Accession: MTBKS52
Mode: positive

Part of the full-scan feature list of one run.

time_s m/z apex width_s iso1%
383 1579.483 2.8e1 3 -
383 255.222 4.0e1 3 -
383 824.304 3.9e1 3 -
383 281.237 3.9e1 5 -
383 659.136 2.2e1 4 -
383 615.219 9.1e0 4 -
384 547.304 5.7e1 5 -
384 177.059 2.5e1 6 -
384 521.275 1.6e1 4 -
384 102.093 2.2e1 4 -
384 875.199 2.0e1 6 -
385 195.135 2.3e1 5 -
385 139.996 1.2e1 9 -
386 186.968 4.1e1 5 -
386 112.017 2.4e1 7 -
386 177.064 1.8e1 4 -
387 417.090 1.6e1 3 -
387 321.186 1.1e1 3 -
387 731.240 9.1e0 4 -
387 669.176 1.8e1 5 -
388 331.095 1.0e1 3 -
388 166.095 1.0e1 4 -
388 169.975 1.0e1 5 -
389 893.830 1.3e1 6 -
389 675.243 8.7e0 6 -
390 100.512 1.5e1 9 -
390 128.958 3.8e1 19 -
391 111.987 1.9e1 6 -
391 186.962 2.7e1 8 -
393 130.973 3.8e1 14 -
393 201.011 2.4e1 6 -
393 1461.536 1.5e1 5 -
395 315.241 3.5e1 4 -
396 549.318 5.5e1 4 -
396 110.022 1.8e1 8 -
398 186.966 2.9e1 4 -
399 185.993 2.1e1 7 -
399 513.323 1.2e1 3 -
399 139.992 1.6e1 4 -
400 130.970 4.1e1 10 -
